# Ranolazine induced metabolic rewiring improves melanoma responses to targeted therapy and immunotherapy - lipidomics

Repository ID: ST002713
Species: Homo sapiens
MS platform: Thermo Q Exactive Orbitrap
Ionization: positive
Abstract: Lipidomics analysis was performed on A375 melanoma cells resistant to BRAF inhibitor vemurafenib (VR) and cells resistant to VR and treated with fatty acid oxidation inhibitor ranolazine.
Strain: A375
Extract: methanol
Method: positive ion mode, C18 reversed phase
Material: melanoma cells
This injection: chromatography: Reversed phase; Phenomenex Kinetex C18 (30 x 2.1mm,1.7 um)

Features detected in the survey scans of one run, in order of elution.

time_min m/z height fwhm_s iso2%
0.25 528.871 9.3e5 6 -
0.25 644.788 8.2e5 5 -
0.25 668.832 7.5e5 5 -
0.25 584.750 7.4e5 6 -
0.25 560.705 6.8e5 3 -
0.25 502.746 6.3e5 5 -
0.25 436.801 6.3e5 5 -
0.25 420.743 6.1e5 6 -
0.25 722.797 5.9e5 3 -
0.25 480.765 5.7e5 5 -
0.25 420.809 5.6e5 5 -
0.25 296.821 5.6e5 8 -
0.25 502.812 5.5e5 5 -
0.25 364.865 5.5e5 6 -
0.25 388.909 5.4e5 5 -
0.25 702.749 5.4e5 6 -
0.25 210.050 4.7e5 7 -
0.25 600.807 4.6e5 7 -
0.25 298.818 4.1e5 7 -
0.25 418.746 4.0e5 6 -
0.27 244.954 4.9e7 7 31
0.27 490.963 1.4e7 6 31
0.27 408.960 1.4e7 6 31
0.27 466.919 8.2e6 6 62
0.27 572.966 7.9e6 6 33
0.27 260.928 7.4e6 6 -
0.27 280.092 6.3e6 5 -
0.27 244.870 6.3e6 7 -
0.27 548.922 5.3e6 5 -
0.27 654.969 4.6e6 6 38
0.27 761.016 4.0e6 5 -
0.27 326.957 3.9e6 7 -
0.27 630.925 3.7e6 5 -
0.27 736.972 3.2e6 6 28
0.27 262.925 2.9e6 6 -
0.27 712.928 2.8e6 5 -
0.27 550.919 2.8e6 7 -
0.27 632.923 2.4e6 5 -
0.27 606.880 2.4e6 6 -
0.27 608.878 2.2e6 6 -
0.27 843.019 2.1e6 5 -
0.27 246.867 2.0e6 8 -
0.27 794.930 1.9e6 4 -
0.27 690.880 1.8e6 5 -
0.27 818.975 1.8e6 5 -
0.27 688.883 1.7e6 5 -
0.27 714.925 1.6e6 5 -
0.27 770.886 1.4e6 5 -
0.27 384.832 1.4e6 8 -
0.27 482.893 1.4e6 6 -
0.27 772.884 1.3e6 5 -
0.27 236.883 1.2e6 7 -
0.27 466.835 1.2e6 6 -
0.27 328.954 1.2e6 7 -
0.27 796.928 1.2e6 4 -
0.27 630.841 1.1e6 6 -
0.27 876.933 1.0e6 4 -
0.27 900.977 9.7e5 4 -
0.27 548.838 9.3e5 6 -
0.27 746.841 9.3e5 5 -
0.27 458.848 9.2e5 5 -
0.27 468.833 8.9e5 5 -
0.27 386.829 8.6e5 6 -
0.27 484.890 8.6e5 6 -
0.27 564.896 8.6e5 6 -
0.27 444.853 8.5e5 6 -
0.27 830.842 8.2e5 5 -
0.27 460.845 8.2e5 6 -
0.27 400.890 8.2e5 6 -
0.27 606.797 7.9e5 5 -
0.27 176.066 7.9e5 6 -
0.27 736.889 7.8e5 5 -
0.27 402.887 7.8e5 6 -
0.27 340.072 7.8e5 4 -
0.27 550.900 7.7e5 5 -
0.27 191.040 7.7e5 7 -
0.27 524.794 7.4e5 5 -
0.27 442.791 7.4e5 5 -
0.27 470.913 7.3e5 6 -
0.27 712.844 7.0e5 4 -
0.27 632.839 7.0e5 5 -
0.27 610.875 6.9e5 5 -
0.27 550.835 6.9e5 6 -
0.27 444.788 6.7e5 6 -
0.27 526.791 6.4e5 6 -
0.27 238.862 6.1e5 10 -
0.27 204.923 6.1e5 8 -
0.27 542.848 6.0e5 5 -
0.27 446.850 5.9e5 6 -
0.27 344.844 5.9e5 11 -
0.27 526.856 5.9e5 6 -
0.27 566.893 5.9e5 6 -
0.27 820.973 5.7e5 5 -
0.27 540.851 5.6e5 5 -
0.27 750.837 5.5e5 5 -
0.27 688.800 5.5e5 5 -
0.27 582.752 5.4e5 5 -
0.27 648.897 5.2e5 5 -
0.27 422.806 5.2e5 5 -
0.27 504.809 5.0e5 6 -
0.27 276.902 4.9e5 5 -
0.27 342.931 4.5e5 6 -
0.27 318.887 4.4e5 5 -
0.27 774.881 4.3e5 4 -
0.27 144.048 3.8e5 8 -
0.27 320.800 3.8e5 8 -
0.29 268.998 1.3e8 7 1
0.29 186.995 4.7e7 7 1
0.29 433.004 3.9e7 5 2
0.29 515.007 2.8e7 5 3
0.29 351.001 1.8e7 6 2
0.29 284.972 1.3e7 6 6
0.29 597.010 1.3e7 5 -
0.29 679.013 7.0e6 5 -
0.29 350.918 5.6e6 6 -
0.29 448.978 4.9e6 5 -
0.29 202.969 4.4e6 6 -
0.29 326.873 4.2e6 6 -
0.29 530.982 3.5e6 5 -
0.29 366.975 3.1e6 6 -
0.29 246.933 2.7e6 8 -
0.29 180.904 2.7e6 10 -
0.29 424.934 2.0e6 6 -
0.29 506.937 2.0e6 6 -
0.29 342.847 1.9e6 11 -
0.29 265.112 1.7e6 10 -
0.29 226.988 1.6e6 6 -
0.29 612.984 1.5e6 5 -
0.29 572.883 1.4e6 6 -
0.29 328.870 1.4e6 7 -
0.29 328.936 1.4e6 7 -
0.29 492.942 1.3e6 6 -
0.29 364.829 1.3e6 8 -
0.29 306.871 1.2e6 11 -
0.29 468.898 1.2e6 6 -
0.29 588.940 1.1e6 5 -
0.29 654.886 1.0e6 5 -
0.29 678.930 1.0e6 6 -
0.29 254.983 1.0e6 7 -
0.29 426.930 8.0e5 5 -
0.29 670.942 7.4e5 5 -
0.29 456.965 7.1e5 6 -
0.29 304.891 7.1e5 7 -
0.29 492.877 6.5e5 5 -
0.29 410.873 6.4e5 6 -
0.29 318.803 6.2e5 7 -
0.29 508.934 6.1e5 5 -
0.29 300.946 6.1e5 4 -
0.29 646.898 5.8e5 6 -
0.29 574.944 5.3e5 6 -
0.29 320.866 5.3e5 11 -
0.29 418.989 4.8e5 8 -
0.29 388.874 4.8e5 7 -
0.29 500.991 4.6e5 8 -
0.29 410.939 4.4e5 5 -
0.29 366.826 4.0e5 7 -
0.29 470.877 3.9e5 4 -
0.29 464.952 3.7e5 5 -
0.31 397.104 2.9e8 7 6
0.31 381.130 1.9e8 7 3
0.31 739.272 9.9e6 6 11
0.31 284.889 2.6e6 11 -
0.31 292.959 1.5e6 6 -
0.31 262.907 1.2e6 13 -
0.31 498.246 1.2e6 5 -
0.31 128.954 1.0e6 5 -
0.31 512.261 7.9e5 6 -
0.31 366.892 7.6e5 6 -
0.31 146.019 7.6e5 8 -
0.31 545.136 6.4e5 4 -
0.31 127.923 5.7e5 6 -
0.31 485.115 5.4e5 6 -
0.31 567.118 4.7e5 5 -
0.31 620.971 4.2e5 4 -
0.31 358.822 4.0e5 5 -
0.31 300.862 3.6e5 7 -
0.33 359.149 1.6e8 7 3
0.33 376.175 6.8e7 7 3
0.33 755.246 1.2e7 6 18
0.33 341.138 7.9e6 7 -
0.33 463.133 3.5e6 6 -
0.33 147.065 2.4e6 7 -
0.33 249.076 1.2e6 7 -
0.33 439.089 1.1e6 6 31
0.33 403.112 5.8e5 6 -
0.33 382.865 4.8e5 14 -
0.33 235.097 4.3e5 7 -
0.35 417.202 7.3e7 10 4
0.35 253.107 7.4e6 7 -
0.35 267.086 3.2e6 7 -
0.35 251.091 2.8e6 7 -
0.37 432.238 6.6e5 10 -
0.39 446.253 2.3e6 10 6
0.39 404.207 1.1e6 10 -
0.39 301.141 8.2e5 25 -
0.39 390.191 7.8e5 9 -
0.53 154.120 7.2e5 20 -
0.53 140.105 6.7e5 23 -
0.66 490.081 3.4e6 9 35
0.99 505.234 1.1e6 8 6
1.40 355.285 1.6e6 9 2
1.49 496.341 9.5e5 9 5
1.57 522.357 5.2e5 8 5
1.60 434.340 3.9e5 8 -
1.62 325.236 1.8e6 5 -
1.62 285.243 1.1e6 5 -
1.62 303.254 7.3e5 5 -
1.64 422.312 5.1e5 12 -
1.68 438.299 3.7e5 5 -
1.79 524.373 5.2e5 7 -
1.84 482.325 7.4e5 6 -
1.92 353.266 1.3e8 6 3
1.92 313.274 7.8e7 5 2
1.92 331.284 5.4e7 5 2
1.92 348.311 9.2e6 5 2
1.92 683.543 9.0e6 6 10
1.92 369.240 4.5e6 6 6
1.92 239.237 3.6e6 5 -
1.92 257.247 2.6e6 5 -
1.92 691.530 2.5e6 13 9
1.92 299.295 1.7e6 5 -
1.92 317.305 1.5e6 5 -
1.92 686.575 1.2e6 6 7
1.92 126.238 1.2e6 6 -
1.92 726.604 1.1e6 14 -
1.92 690.533 6.2e5 13 -
1.92 515.396 6.2e5 4 -
1.92 221.227 5.6e5 4 -
1.92 159.742 4.7e5 4 -
1.92 707.503 4.0e5 8 -
1.92 142.426 3.9e5 4 -
1.94 727.601 4.7e6 14 11
1.96 466.330 5.4e5 5 -
2.03 379.282 1.3e6 6 -
2.03 357.300 5.8e5 6 -
2.07 367.282 6.0e5 5 -
2.11 444.380 7.2e5 6 -
2.15 755.632 8.3e5 5 -
2.15 711.575 5.2e5 8 -
2.17 401.342 2.9e6 5 -
2.17 627.401 1.9e6 5 10
2.17 494.361 6.0e5 4 -
2.17 586.375 4.3e5 8 -
2.19 381.298 1.0e8 5 3
2.19 341.305 3.3e7 5 3
2.19 359.316 3.3e7 5 3
2.19 739.606 7.6e6 5 12
2.19 376.343 7.0e6 5 -
2.19 397.272 4.5e6 5 6
2.19 249.254 3.3e6 13 -
2.19 783.664 3.1e6 13 12
2.19 235.238 2.3e6 15 -
2.19 267.268 1.9e6 5 -
2.19 263.270 1.7e6 13 -
2.19 747.592 1.5e6 11 11
2.19 285.279 1.3e6 5 -
2.19 327.326 1.0e6 5 -
2.19 345.337 9.6e5 5 -
2.19 742.639 6.9e5 5 -
2.19 782.667 6.7e5 11 -
2.28 491.337 5.6e5 5 -
2.30 391.284 5.4e7 5 4
2.30 149.023 1.4e7 4 -
2.30 413.266 9.7e6 5 3
2.30 449.338 8.6e6 5 5
2.30 279.159 5.7e6 5 -
2.30 209.081 4.4e6 5 -
2.30 478.390 3.8e6 5 5
2.30 191.070 3.6e6 5 -
2.30 167.034 2.4e6 5 -
2.30 429.240 1.6e6 5 9
2.30 803.543 1.3e6 4 -
2.30 436.342 6.5e5 5 -
2.30 771.574 6.0e5 5 -
2.30 464.374 6.0e5 5 -
2.30 492.405 5.8e5 4 -
2.30 261.149 4.3e5 4 -
2.30 385.274 3.9e5 10 -
2.32 371.316 3.4e6 6 3
2.32 1153.721 5.9e5 5 -
2.36 619.361 8.7e5 5 13
2.36 635.335 4.2e5 8 -
2.38 655.432 5.2e7 5 10
2.38 614.405 1.8e7 5 9
2.38 684.483 2.3e6 5 -
2.38 597.379 1.9e6 5 -
2.38 714.494 4.3e5 11 -
2.41 338.342 3.9e6 6 2
2.41 409.329 1.3e6 5 -
2.41 734.497 6.0e5 5 -
2.43 575.504 1.2e6 8 -
2.43 760.513 1.1e6 6 -
2.43 599.504 9.8e5 6 -
2.43 549.488 9.2e5 8 -
2.43 876.560 7.7e5 5 -
2.43 852.560 6.0e5 5 -
2.43 835.533 4.4e5 6 -
2.43 738.529 3.7e5 4 -
2.45 625.520 3.6e6 6 -
2.45 902.576 3.5e6 5 -
2.45 885.549 1.3e6 5 -
2.45 601.519 8.8e5 8 -
2.45 878.575 6.3e5 6 -
2.45 907.531 5.0e5 5 -
2.47 132.139 7.7e6 75 -
2.47 810.528 7.1e5 5 -
2.47 786.528 7.1e5 6 -
2.47 748.513 5.3e5 5 -
2.49 736.512 5.4e5 6 -
2.49 774.529 5.1e5 4 -
2.49 613.520 4.6e5 5 -
2.49 563.504 4.3e5 6 -
2.49 589.519 3.9e5 5 -
2.51 675.544 5.1e6 6 10
2.51 551.504 4.5e5 6 -
2.53 577.519 6.5e6 6 9
2.53 762.528 5.4e6 5 -
2.53 836.544 3.1e6 6 -
2.53 678.507 2.7e6 5 -
2.53 880.591 1.1e6 5 -
2.53 863.564 5.4e5 6 -
2.53 651.535 3.9e5 9 -
2.55 683.463 4.7e7 5 11
2.55 642.437 1.4e7 5 10
2.55 627.535 9.4e6 5 10
2.55 904.591 8.0e6 5 16
2.55 701.559 7.2e6 5 -
2.55 788.544 4.7e6 6 -
2.55 887.564 3.5e6 5 16
2.55 766.560 3.4e6 5 -
2.55 712.514 2.9e6 5 -
2.55 603.535 2.5e6 8 9
2.55 812.543 2.2e6 10 -
2.55 742.525 1.4e6 4 -
2.55 625.410 1.2e6 5 -
2.55 749.533 1.1e6 5 -
2.55 698.500 4.4e5 5 -
2.55 909.547 4.2e5 6 -
2.55 670.469 4.2e5 6 -
2.58 704.523 9.5e6 5 -
2.58 838.559 3.6e6 6 -
2.58 728.522 9.9e5 14 -
2.58 653.551 6.5e5 6 -
2.58 762.576 6.3e5 14 -
2.58 930.606 5.0e5 6 -
2.60 689.559 3.4e6 5 -
2.60 754.538 3.4e6 6 17
2.60 692.523 2.3e6 6 11
2.60 776.545 1.4e6 5 105
2.60 842.579 1.4e6 6 13
2.60 801.553 1.3e6 4 24
2.60 429.373 6.0e5 8 -
2.60 591.535 4.4e5 6 -
2.62 730.538 1.5e7 10 -
2.62 804.553 2.2e6 6 -
2.62 764.543 1.0e6 5 -
2.64 790.559 1.1e7 5 14
2.64 780.553 9.8e6 10 -
2.64 718.538 6.9e6 6 -
2.64 788.591 1.3e6 11 -
2.64 854.571 6.3e5 6 -
2.64 447.347 5.3e5 11 -
2.64 664.528 5.0e5 5 -
2.66 703.575 5.0e7 5 11
2.66 756.553 1.5e7 9 -
2.66 814.606 2.3e6 8 -
2.66 605.550 1.8e6 6 10
2.66 862.625 1.8e6 5 -
2.66 830.568 1.6e6 11 -
2.66 840.574 1.6e6 6 -
2.66 838.606 1.6e6 8 -
2.66 776.590 8.7e5 6 -
2.66 761.628 6.8e5 4 -
2.66 725.556 4.7e5 5 -
2.68 706.538 3.5e7 6 11
2.68 744.553 8.1e6 6 -
2.68 764.591 4.9e6 5 -
2.68 802.606 1.2e6 6 -
2.68 823.652 8.4e5 4 -
2.68 738.506 5.9e5 8 -
2.68 818.568 5.8e5 5 -
2.68 737.501 4.0e5 6 -
2.68 816.573 3.9e5 5 -
2.70 729.590 2.8e6 5 -
2.70 856.584 1.2e6 8 -
2.70 852.622 6.8e5 4 -
2.70 1462.079 4.0e5 6 -
2.72 732.553 1.3e8 5 -
2.72 806.569 2.2e7 6 -
2.72 790.606 1.8e7 5 13
2.72 770.569 5.9e6 5 -
2.72 794.568 4.0e6 6 -
2.72 1464.099 3.9e6 5 46
2.72 864.622 3.1e6 6 -
2.72 735.563 2.5e6 5 -
2.72 849.668 2.0e6 5 -
2.72 820.584 1.9e6 8 -
2.72 863.683 1.1e6 8 -
2.72 1438.081 1.0e6 5 36
2.72 882.603 8.6e5 11 -
